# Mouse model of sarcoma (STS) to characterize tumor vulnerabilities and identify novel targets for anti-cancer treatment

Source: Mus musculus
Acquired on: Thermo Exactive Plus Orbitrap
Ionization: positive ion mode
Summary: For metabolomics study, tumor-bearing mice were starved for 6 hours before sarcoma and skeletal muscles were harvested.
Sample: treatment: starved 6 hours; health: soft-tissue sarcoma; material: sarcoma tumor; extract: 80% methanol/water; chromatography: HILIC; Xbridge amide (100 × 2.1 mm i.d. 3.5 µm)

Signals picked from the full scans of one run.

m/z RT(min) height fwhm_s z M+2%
170.072 8.35 1.1e5 52 - -
285.156 8.35 1.1e5 4 - -
143.118 8.35 7.0e4 13 - -
126.091 8.35 6.6e4 12 - -
111.068 8.35 6.3e4 10 - -
299.208 8.35 4.8e4 4 - -
399.347 8.35 3.2e4 46 - -
453.221 8.37 4.7e5 5 - -
180.077 8.37 2.3e5 7 - -
122.071 8.37 2.3e5 4 - -
475.203 8.37 1.9e5 5 - -
114.061 8.37 1.6e5 3 - -
152.082 8.37 1.2e5 5 - -
260.197 8.37 9.6e4 12 - -
192.076 8.37 7.5e4 6 - -
82.051 8.37 6.3e4 8 - -
192.160 8.37 4.6e4 14 - -
96.067 8.39 4.7e5 5 - -
164.082 8.39 2.7e5 6 - -
253.096 8.39 2.5e5 6 - -
245.106 8.39 2.1e5 7 - -
336.140 8.39 1.2e5 9 - -
138.066 8.39 1.2e5 6 - -
97.076 8.39 1.0e5 3 - -
255.145 8.41 3.5e5 9 - -
180.113 8.41 3.0e5 7 - -
501.160 8.41 2.4e5 6 - -
150.103 8.41 1.9e5 6 - -
489.219 8.41 1.9e5 7 - -
213.101 8.41 1.6e5 9 - -
589.176 8.41 1.6e5 7 - -
199.181 8.41 1.5e5 65 - -
179.129 8.41 1.2e5 6 - -
166.097 8.41 1.2e5 7 - -
152.566 8.41 1.2e5 7 - -
82.052 8.41 1.1e5 7 - -
264.108 8.41 1.1e5 6 - -
171.090 8.41 1.1e5 7 - -
358.173 8.41 4.5e4 8 - -
505.179 8.41 3.8e4 8 - -
135.055 8.41 3.2e4 7 - -
110.075 8.41 3.0e4 17 - -
108.067 8.41 2.9e4 6 - -
71.070 8.41 2.3e4 11 - -
194.092 8.43 4.0e5 7 - -
252.114 8.43 4.0e5 6 2 -
323.120 8.43 3.2e5 7 - -
121.567 8.43 2.5e5 6 - -
339.098 8.43 2.2e5 7 - -
358.208 8.43 1.9e5 9 - -
372.199 8.43 1.8e5 11 - -
112.555 8.43 1.6e5 7 - -
391.285 8.43 1.4e5 68 - -
223.119 8.43 1.3e5 7 - -
149.047 8.43 1.3e5 7 - -
85.028 8.43 1.2e5 5 - -
519.198 8.43 1.1e5 5 - -
668.159 8.43 9.8e4 6 - -
382.148 8.43 9.4e4 6 - -
304.125 8.43 9.2e4 6 - -
361.077 8.43 3.1e4 9 - -
161.572 8.43 2.9e4 7 - -
95.059 8.45 4.0e5 9 1 -
325.113 8.45 2.8e5 6 - -
279.077 8.45 1.7e5 8 - -
487.166 8.45 1.6e5 5 - -
687.469 8.45 1.2e5 8 - -
81.044 8.45 1.1e5 6 - -
158.053 8.45 1.0e5 7 - -
95.057 8.45 8.3e4 7 - -
125.071 8.45 8.0e4 9 - -
228.232 8.45 7.3e4 53 - -
318.202 8.46 1.7e5 6 - -
219.134 8.46 1.4e5 6 - -
527.159 8.46 1.4e5 5 - -
97.028 8.46 1.3e5 7 - -
241.004 8.46 1.1e5 8 - -
252.144 8.46 1.1e5 8 - -
233.150 8.46 1.0e5 4 - -
145.050 8.46 8.0e4 6 - -
109.029 8.46 7.7e4 28 - -
229.144 8.46 6.8e4 29 - -
377.053 8.46 6.7e4 4 - -
138.600 8.46 6.0e4 7 - -
99.092 8.48 3.5e5 28 - -
184.046 8.48 4.9e4 10 - -
142.134 8.48 3.8e4 9 - -
157.097 8.48 3.7e4 12 - -
758.568 8.48 3.0e4 6 - -
98.984 8.51 5.1e5 25 - -
174.088 8.51 2.2e5 9 - -
70.065 8.51 1.5e5 25 - -
274.187 8.51 1.4e5 8 - -
482.199 8.51 1.3e5 8 - -
150.078 8.51 1.3e5 6 - -
82.014 8.51 9.6e4 26 - -
164.128 8.51 9.2e4 9 - -
139.098 8.51 7.3e4 8 - -
207.006 8.51 6.8e4 25 - -
276.167 8.51 6.1e4 5 - -
140.995 8.51 3.8e4 26 - -
262.051 8.51 3.2e4 7 - -
116.082 8.51 3.1e4 10 - -
176.103 8.51 2.9e4 22 - -
162.149 8.51 2.4e4 24 - -
161.980 8.51 2.2e4 21 - -
74.097 8.53 2.0e5 32 - -
189.135 8.53 7.5e4 9 - -
128.046 8.53 6.3e4 28 - -
241.032 8.53 5.7e4 14 - -
134.118 8.53 5.2e4 9 - -
529.972 8.53 4.8e4 26 - -
163.116 8.53 3.3e4 25 - -
146.093 8.53 3.1e4 8 - -
504.181 8.53 2.7e4 5 - -
85.065 8.53 2.7e4 24 - -
159.077 8.53 2.4e4 21 - -
130.087 8.55 9.1e4 10 - -
223.075 8.55 5.2e4 11 - -
156.070 8.55 3.2e4 14 - -
852.217 8.55 3.0e4 10 - -
429.041 8.55 2.8e4 25 - -
187.001 8.55 2.8e4 24 - -
147.113 8.55 2.6e4 21 - -
113.107 8.55 2.3e4 24 - -
383.070 8.55 2.2e4 8 - -
276.156 8.57 1.4e5 11 1 -
246.181 8.57 1.4e5 11 - -
132.102 8.57 1.3e5 28 - -
261.037 8.57 8.1e4 25 - -
283.019 8.57 7.7e4 24 - -
853.935 8.57 5.2e4 4 - -
849.582 8.57 4.9e4 11 - -
248.160 8.57 4.1e4 8 - -
278.064 8.57 3.9e4 24 - -
164.009 8.57 3.9e4 24 - -
350.059 8.57 3.4e4 23 - -
851.008 8.57 3.3e4 10 - -
322.993 8.57 3.1e4 24 - -
848.439 8.57 3.0e4 10 - -
155.082 8.57 2.6e4 22 - -
142.086 8.57 2.3e4 10 - -
122.081 8.59 2.1e5 13 - -
375.224 8.59 1.2e5 7 - -
247.094 8.59 5.3e4 23 - -
254.117 8.59 4.6e4 6 - -
179.991 8.59 4.6e4 24 - -
849.652 8.59 4.5e4 4 - -
852.079 8.59 4.4e4 9 2 -
852.148 8.59 3.7e4 9 - -
304.162 8.59 3.4e4 6 - -
296.145 8.59 3.2e4 25 - -
853.720 8.59 2.9e4 7 - -
846.941 8.59 2.9e4 13 - -
795.471 8.59 2.6e4 11 - -
221.020 8.59 2.3e4 24 - -
850.865 8.59 2.1e4 6 - -
100.095 8.59 2.0e4 24 - -
262.140 8.62 1.5e5 10 1 -
188.116 8.62 8.0e4 7 - -
143.038 8.62 5.5e4 25 - -
852.007 8.62 3.3e4 11 2 -
852.434 8.62 3.1e4 7 - -
848.370 8.62 3.0e4 12 - -
853.789 8.62 3.0e4 7 - -
129.102 8.62 3.0e4 17 - -
850.936 8.62 2.9e4 12 2 -
849.439 8.62 2.7e4 10 2 -
852.366 8.62 2.6e4 10 - -
849.724 8.62 2.6e4 16 - -
225.124 8.62 2.4e4 12 - -
148.097 8.62 2.2e4 12 - -
400.145 8.64 1.8e5 6 1 -
484.277 8.64 1.5e5 7 1 -
262.151 8.64 8.0e4 9 - -
195.968 8.64 4.5e4 22 - -
849.366 8.64 3.8e4 9 - -
846.726 8.64 3.6e4 7 - -
848.299 8.64 3.6e4 12 - -
148.061 8.64 3.4e4 24 - -
154.059 8.64 3.3e4 25 - -
851.078 8.64 2.3e4 7 - -
325.113 8.67 7.9e4 10 - -
667.229 8.67 7.2e4 7 - -
234.145 8.67 6.8e4 9 - -
191.626 8.67 5.8e4 9 - -
130.065 8.67 5.2e4 28 - -
846.870 8.67 4.7e4 14 - -
852.290 8.67 4.0e4 14 - -
487.166 8.67 3.7e4 6 - -
302.208 8.67 3.6e4 17 - -
851.153 8.67 3.4e4 14 - -
306.243 8.67 3.0e4 27 - -
203.007 8.67 2.9e4 24 - -
90.091 8.67 2.6e4 28 - -
156.108 8.67 2.6e4 9 - -
853.863 8.67 2.5e4 9 - -
851.297 8.67 2.3e4 10 - -
684.256 8.69 2.2e5 9 1 -
85.029 8.69 1.0e5 7 - -
